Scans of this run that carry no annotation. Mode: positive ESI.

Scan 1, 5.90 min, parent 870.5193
**big peaks (30-100%)** 868.503 870.512
**small peaks (0-10%)** 867.487 868.673

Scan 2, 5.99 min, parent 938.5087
**big peaks (30-100%)** 938.510
**small peaks (0-10%)** 110.070 111.045 129.054 189.076 239.105 335.133 380.329 381.334 398.350 732.441 734.444 850.560 892.508 893.516 894.524 895.521 896.527 897.534 936.493

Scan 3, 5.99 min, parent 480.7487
**big peaks (30-100%)** 398.340 459.261 480.753
**mid-size peaks (10-30%)** 87.012 98.099 105.071 111.045 120.086 125.094 129.057 135.085 152.109 152.148 157.102 165.025 165.094 166.047 187.053 201.126 233.069 255.048 335.220 368.848 380.327 399.342 426.342 458.756

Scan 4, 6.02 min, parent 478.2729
**big peaks (30-100%)** 398.341
**mid-size peaks (10-30%)** 111.044 129.055 399.344
**small peaks (0-10%)** 83.048 101.060 127.037 157.052 189.076 233.067 255.047 380.333 381.335 400.350 426.335 428.741 458.754

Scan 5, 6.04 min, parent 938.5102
**big peaks (30-100%)** 938.509
**small peaks (0-10%)** 189.075 380.332 381.339 398.340 734.448 834.503 894.517 895.521 896.526

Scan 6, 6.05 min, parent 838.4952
**big peaks (30-100%)** 86.098 838.495
**mid-size peaks (10-30%)** 110.079 129.109 136.071 146.054 163.060 173.088 213.036 216.112 220.099 233.094 242.114 287.201 290.220 298.186 299.194 305.093 310.153 314.161 315.197 639.091 654.224 660.378 770.383 776.374 785.308 829.966

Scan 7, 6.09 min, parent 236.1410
**big peaks (30-100%)** 136.052 142.122
**mid-size peaks (10-30%)** 138.048
**small peaks (0-10%)** 81.085 86.058 95.083 96.019 107.085 124.112 137.057 143.125 162.069 236.141

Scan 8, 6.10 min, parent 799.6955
**big peaks (30-100%)** 185.165 199.107 213.159 227.103
**mid-size peaks (10-30%)** 86.099 136.075 183.149 186.164 189.121 201.123 211.144 214.162 228.107 298.185 326.172 326.243 340.180 399.259 718.382 746.896 786.748
**small peaks (0-10%)** 200.114 235.148 324.229 569.659 604.255 746.411 746.659

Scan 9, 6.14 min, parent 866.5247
**big peaks (30-100%)** 866.522
**small peaks (0-10%)** 86.098 105.069 116.070 141.064 157.097 173.091 185.168 187.142 187.164 199.151 217.134 288.141 357.037 478.583 527.996 577.268 609.666 622.029 629.437 669.092 685.781 744.411 754.699 835.354 841.716 851.349 858.774

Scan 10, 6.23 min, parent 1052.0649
**big peaks (30-100%)** 227.106 245.111 880.473 1052.065
**mid-size peaks (10-30%)** 129.100 193.156 201.093 255.146 257.192 283.149 326.170 327.175 344.182 357.135 367.173 396.231 415.318 471.232 495.292 528.271 867.889 874.783 879.975 880.969 881.961 925.535 949.550 1043.082

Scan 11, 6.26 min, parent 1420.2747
**big peaks (30-100%)** 1420.270
**mid-size peaks (10-30%)** 86.098 167.067 245.124 255.238 326.183 360.198 446.368 447.213 487.210 546.229 631.159 935.437 1067.419 1087.423 1143.977 1311.245 1373.257 1381.931 1382.263 1405.969 1406.275 1409.269 1411.061 1411.298 1414.275 1414.944 1418.100

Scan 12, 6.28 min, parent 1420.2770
**big peaks (30-100%)** 1420.275
**mid-size peaks (10-30%)** 116.071 129.103 218.110 245.123 263.138 285.128 360.173 364.162 542.217 644.940 657.850 918.005 1066.088 1069.870 1154.188 1204.848 1261.186 1292.199 1324.621 1344.436 1348.054 1382.355 1383.272 1409.985 1414.235 1414.926 1415.024

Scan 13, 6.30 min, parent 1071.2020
**big peaks (30-100%)** 116.071 187.145 213.159 263.141
**mid-size peaks (10-30%)** 96.048 120.079 136.074 137.077 159.074 170.096 173.062 185.163 215.139 217.085 217.132 245.131 272.164 920.947 995.218 999.142 1024.173 1035.236 1046.211 1048.419 1059.295 1066.454 1069.188 1069.450

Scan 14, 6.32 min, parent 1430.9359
**big peaks (30-100%)** 116.071 1419.939 1430.939
**mid-size peaks (10-30%)** 129.103 130.085 130.105 136.078 171.113 187.144 217.132 245.129 263.138 1173.465 1368.547 1381.253 1383.233 1387.231 1392.273 1392.608 1392.924 1393.242 1393.584 1394.000 1415.600 1424.948 1425.080 1425.265 1425.559

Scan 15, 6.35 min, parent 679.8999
**big peaks (30-100%)** 185.165 213.158 226.154 351.208 357.251 622.026
**mid-size peaks (10-30%)** 86.098 120.082 129.103 186.081 186.168 244.172 260.195 261.197 298.139 325.224 338.023 358.253 417.211 445.216 447.145 449.204 465.155 491.216 558.005 565.330 578.245 646.304

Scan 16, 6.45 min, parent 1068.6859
**big peaks (30-100%)** 86.098 116.071 136.077 187.142 1068.682
**mid-size peaks (10-30%)** 104.847 120.079 157.098 185.090 185.164 217.136 229.154 237.125 360.197 614.402 1026.455 1030.795 1036.170 1044.687 1058.439 1060.455 1063.599 1064.175 1064.686 1064.904 1064.951 1065.162 1065.953

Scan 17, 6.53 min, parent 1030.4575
**big peaks (30-100%)** 116.072 120.082 129.100 136.075 177.102 205.097 234.146 306.143
**mid-size peaks (10-30%)** 84.048 86.099 103.058 121.081 123.048 178.100 187.143 205.124 229.154 256.152 265.120 288.136 307.149 334.149 475.316 851.935 978.478 1026.236 1026.672 1026.854

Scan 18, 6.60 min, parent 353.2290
**big peaks (30-100%)** 353.228
**mid-size peaks (10-30%)** 185.044 229.069
**small peaks (0-10%)** 135.117 139.063 147.116 156.077 181.111 185.085 186.081 189.019 194.926 196.105 211.099 222.009 233.070 242.111 251.090 253.168 266.935 269.113 289.252 290.939 307.139 317.203 324.222 335.219 351.196

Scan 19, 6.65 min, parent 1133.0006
**big peaks (30-100%)** 86.094 116.070 185.164 213.158 1133.006
**mid-size peaks (10-30%)** 87.103 98.021 136.073 159.084 171.114 186.170 187.140 188.102 197.146 216.128 217.131 245.129 250.089 263.139 332.166 342.185 360.183 674.312 1039.021 1065.412 1124.864 1127.528 1129.529

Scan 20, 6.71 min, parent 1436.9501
**big peaks (30-100%)** 116.069 201.116 229.154 1389.772 1398.942 1399.002 1399.276 1436.956
**mid-size peaks (10-30%)** 141.075 171.112 187.145 199.179 230.174 449.191 708.269 1076.270 1130.299 1277.360 1338.340 1362.900 1393.003 1397.908 1398.102 1399.359 1400.013 1430.454 1431.262 1431.581

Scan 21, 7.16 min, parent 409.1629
**big peaks (30-100%)** 409.162
**mid-size peaks (10-30%)** 165.974 203.022 323.112
**small peaks (0-10%)** 84.082 98.976 105.065 116.068 129.016 139.091 148.864 152.943 155.961 164.921 167.021 195.020 215.067 228.915 258.124 264.830 290.979 291.016 323.227 334.407 334.909 338.031 376.972 398.214

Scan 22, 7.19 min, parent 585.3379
**big peaks (30-100%)** 123.118 202.105 324.213 371.218
**mid-size peaks (10-30%)** 83.048 169.956 232.963 251.929 326.178 372.221 585.336
**small peaks (0-10%)** 105.958 117.956 124.120 139.112 140.115 147.072 201.236 283.083 284.206 298.200 323.159 370.143 385.872 428.886 448.471 454.945 558.039

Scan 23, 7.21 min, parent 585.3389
**big peaks (30-100%)** 216.123
**mid-size peaks (10-30%)** 123.115 176.093 217.125 585.332
**small peaks (0-10%)** 99.048 102.093 112.092 115.042 115.059 119.060 124.122 130.975 159.063 168.014 202.105 211.009 216.202 218.125 242.046 242.138 259.083 266.938 283.970 298.203 315.131 324.220 371.217

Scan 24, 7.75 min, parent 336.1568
**big peaks (30-100%)** 124.110 136.052 138.049
**mid-size peaks (10-30%)** 94.068 101.024 107.083 123.116 125.117
**small peaks (0-10%)** 81.073 132.923 137.055 137.131 138.941 146.969 163.016 164.066 165.025 185.943 197.061 242.137 268.865 274.894 275.164 299.045 313.010 320.797 327.876 331.217

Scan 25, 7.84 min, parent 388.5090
**big peaks (30-100%)** 119.049 175.017
**mid-size peaks (10-30%)** 83.055 91.055 176.016 181.025 227.049 231.079 275.067 331.129
**small peaks (0-10%)** 95.048 96.052 97.069 105.071 114.075 120.054 120.966 121.069 131.075 135.080 145.056 147.116 149.025 182.113 184.963 228.945 276.069 312.880

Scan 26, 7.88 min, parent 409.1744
**big peaks (30-100%)** 409.175
**mid-size peaks (10-30%)** 101.021 119.050 126.960 128.967 130.982 134.010 137.096 148.060 152.001 166.970 182.027 201.931 221.867 223.915 229.041 235.978 243.958 251.053 292.902 298.898 311.184 352.849 406.298
**small peaks (0-10%)** 149.134 158.925 159.012 207.000

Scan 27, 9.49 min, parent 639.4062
**big peaks (30-100%)** 639.407
**small peaks (0-10%)** 85.031 87.049 121.060 138.057 174.998 191.113 232.982 234.925 258.012 262.255 282.044 291.169 313.943 357.875 395.904 433.854 447.852 470.289 517.947 524.137 544.474 553.217 553.295 571.027 586.867 607.423 613.451

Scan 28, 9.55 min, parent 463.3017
**big peaks (30-100%)** 463.302
**small peaks (0-10%)** 111.044 128.047 141.054 142.069 148.974 176.062 186.085 188.062 189.071 199.096 205.028 215.091 215.128 216.068 218.098 221.971 266.954 278.754 278.887 308.960 326.021 337.156 338.169 375.192 377.198 391.209 454.343

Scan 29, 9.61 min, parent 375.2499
**big peaks (30-100%)** 375.249
**mid-size peaks (10-30%)** 87.047
**small peaks (0-10%)** 114.959 116.976 138.012 150.063 171.083 173.107 181.957 182.102 187.064 193.139 199.972 202.895 203.142 203.990 218.157 220.941 244.906 249.097 249.118 265.780 282.876 299.090 316.142 331.211 333.895 354.180

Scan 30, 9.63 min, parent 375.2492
**big peaks (30-100%)** 375.249
**small peaks (0-10%)** 144.958 148.034 150.163 155.053 157.023 167.013 181.960 182.005 184.968 190.957 211.209 211.975 212.080 212.981 231.954 249.106 254.958 256.093 286.025 291.892 295.200 296.140 304.867 319.232 331.816 335.200 358.173

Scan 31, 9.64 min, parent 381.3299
**big peaks (30-100%)** 129.048 381.329
**mid-size peaks (10-30%)** 103.980 111.037 113.018 127.033 131.046 145.045 347.288 363.318 364.329
**small peaks (0-10%)** 112.048 131.023 132.990 139.958 146.040 147.043 177.961 222.937 232.963 279.934 304.038 312.124 325.110 345.277 355.191 366.305 367.314

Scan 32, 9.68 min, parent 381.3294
**big peaks (30-100%)** 129.051 381.328
**mid-size peaks (10-30%)** 95.005 111.035 113.018 145.046 363.316 365.296
**small peaks (0-10%)** 101.998 104.055 111.057 113.041 122.062 127.034 129.023 129.091 131.050 138.054 154.101 171.077 181.944 219.112 263.118 277.829 327.160 328.063 342.870 364.325

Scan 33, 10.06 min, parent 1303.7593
**big peaks (30-100%)** 204.083 664.621 665.634
**mid-size peaks (10-30%)** 138.073 186.074 528.238 666.633 692.876
**small peaks (0-10%)** 133.109 138.050 144.064 160.097 162.078 186.122 259.083 262.044 298.297 456.342 539.115 618.866 631.809 662.474 667.632 807.681 822.811 864.745 926.665 1068.329

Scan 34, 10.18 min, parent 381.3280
**big peaks (30-100%)** 127.034 363.314 381.330
**mid-size peaks (10-30%)** 111.037 111.065 112.040 129.049 145.042 345.276 347.285 365.304
**small peaks (0-10%)** 95.002 113.018 128.032 131.028 133.959 147.034 148.935 168.061 184.941 191.934 215.919 250.857 265.116 283.994 364.317 364.345 367.402

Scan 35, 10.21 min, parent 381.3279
**big peaks (30-100%)** 129.048 145.042 363.320 381.329
**mid-size peaks (10-30%)** 95.031 109.048 111.037 127.034 165.096 345.270 347.286 364.318
**small peaks (0-10%)** 81.072 91.057 95.007 115.029 126.059 131.030 133.091 181.072 205.096 216.893 267.188 306.014 343.688 349.284 365.303 366.328

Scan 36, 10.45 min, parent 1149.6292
**big peaks (30-100%)** 552.497 553.501
**mid-size peaks (10-30%)** 162.076 261.037 598.137 1149.630
**small peaks (0-10%)** 163.081 280.263 298.275 314.272 437.077 534.490 554.503

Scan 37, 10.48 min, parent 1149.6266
**big peaks (30-100%)** 552.499 553.504
**mid-size peaks (10-30%)** 162.076 261.037 598.134 1149.630
**small peaks (0-10%)** 163.083 298.274 437.068 534.491 554.503

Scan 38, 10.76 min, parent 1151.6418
**big peaks (30-100%)** 554.514 555.516
**mid-size peaks (10-30%)** 162.077 261.035 556.517 598.138 599.142 1151.636
**small peaks (0-10%)** 123.116 201.101 205.090 244.937 264.272 282.279 300.289 301.298 332.933 338.104 437.059 536.496 552.492 554.607 554.893 596.681 667.365 852.829 961.499 1033.619

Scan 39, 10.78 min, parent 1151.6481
**big peaks (30-100%)** 554.513 555.518
**mid-size peaks (10-30%)** 162.076 261.038 268.115 300.286 437.057 552.503 598.133 620.139 1151.639
**small peaks (0-10%)** 126.057 190.117 263.057 298.284 459.044 459.090 475.222 553.676 555.670 556.512 558.698 563.106 618.980 644.885 669.843 684.028 1014.556

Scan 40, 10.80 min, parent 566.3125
**big peaks (30-100%)** 262.254 263.258
**mid-size peaks (10-30%)** 84.042 96.047 96.082 99.043 121.045 162.077 261.035 281.270 516.477 517.476 534.478
**small peaks (0-10%)** 109.104 136.104 163.074 165.164 175.114 204.104 213.002 261.940 265.142 278.264 281.814 321.396 336.305 362.222 433.147

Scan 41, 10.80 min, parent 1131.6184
**big peaks (30-100%)** 162.076 516.477 534.487 535.489 598.136 1131.617
**mid-size peaks (10-30%)** 261.037 262.254 517.481 952.529
**small peaks (0-10%)** 95.091 119.086 245.238 262.040 263.258 272.263 275.269 338.110 350.312 437.072 535.269 536.496 599.138 600.142 776.508 953.545 1031.978 1113.627

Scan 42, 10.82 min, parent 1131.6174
**big peaks (30-100%)** 262.252 516.476 534.486 535.489 598.137
**mid-size peaks (10-30%)** 162.076 261.035 263.258 517.485 536.492 1131.616
**small peaks (0-10%)** 94.068 133.105 155.046 162.106 262.047 276.281 293.271 498.477 536.727 599.137 599.999 776.520 952.545 953.537 955.581 1011.867 1116.419

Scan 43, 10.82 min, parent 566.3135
**big peaks (30-100%)** 262.254 516.479
**mid-size peaks (10-30%)** 72.052 94.062 96.043 109.030 127.039 144.063 162.077 219.204 226.030 240.983 251.109 253.823 261.034 263.255 264.260 266.260 297.250 311.312 331.002 458.536 486.466 487.492 498.486 517.479 519.495 563.272

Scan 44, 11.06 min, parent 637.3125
**big peaks (30-100%)** 337.027 393.091 525.185 581.249 582.252
**mid-size peaks (10-30%)** 147.118 526.188 637.311
**small peaks (0-10%)** 239.049 338.030 394.094 469.123 583.255

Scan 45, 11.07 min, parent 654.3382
**big peaks (30-100%)** 581.248 637.311
**mid-size peaks (10-30%)** 337.028 393.088 525.184 582.252 638.313
**small peaks (0-10%)** 138.057 239.049 469.120 526.187 583.252 639.319

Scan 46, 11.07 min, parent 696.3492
**big peaks (30-100%)** 581.250 637.312 659.293
**mid-size peaks (10-30%)** 393.093 525.182 582.251 638.308
**small peaks (0-10%)** 147.121 239.054 337.023 338.030 525.234 526.194 583.258 639.315 660.292

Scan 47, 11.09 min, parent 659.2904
**big peaks (30-100%)** 659.291
**mid-size peaks (10-30%)** 138.054 204.086 298.274 583.260
**small peaks (0-10%)** 114.057 126.055 132.982 136.114 144.068 163.114 175.146 186.069 247.216 261.042 264.241 281.262 291.225 302.755 331.167 343.830 391.160 451.418 482.343 512.800 527.199 582.251 622.318

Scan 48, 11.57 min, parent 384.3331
**big peaks (30-100%)** 384.335
**mid-size peaks (10-30%)** 117.985 145.072 382.334
**small peaks (0-10%)** 115.017 117.037 129.028 130.029 132.994 140.075 142.951 153.093 169.036 169.067 172.090 173.015 174.984 175.901 179.002 189.136 215.014 241.823 244.045 267.039 283.267 338.353 342.826 382.302

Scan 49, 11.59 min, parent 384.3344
**big peaks (30-100%)** 384.332
**small peaks (0-10%)** 117.078 125.960 127.990 129.072 132.046 140.975 157.920 167.093 175.003 176.088 187.113 199.117 208.008 211.998 212.198 212.853 215.066 247.962 267.029 270.795 285.114 292.950 313.214 315.930 330.366 376.244 382.327

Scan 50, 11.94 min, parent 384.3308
**big peaks (30-100%)** 384.333
**small peaks (0-10%)** 111.037 116.985 127.033 129.051 130.962 131.028 132.052 158.064 159.074 169.092 171.860 180.893 184.883 193.982 205.052 207.892 224.000 224.137 249.994 251.852 305.978 309.015 336.941 347.201 363.319 367.260 382.328

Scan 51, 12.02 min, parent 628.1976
**big peaks (30-100%)** 223.065 267.002 285.012 299.060 355.071 356.071
**mid-size peaks (10-30%)** 149.046 207.034 225.043 226.046 268.980 281.051 286.014 297.082 300.064 301.061 341.018 342.034 357.067 359.034 371.100 429.090 430.093 445.141
**small peaks (0-10%)** 282.051 372.104 372.133 373.091

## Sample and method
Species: Solanum tuberosum
Instrument: maXis Impact
Method: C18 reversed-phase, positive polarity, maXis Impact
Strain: Russet Burbank
Material: potato tuber
Flesh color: White
Treatment: raw (unprocessed)
Title: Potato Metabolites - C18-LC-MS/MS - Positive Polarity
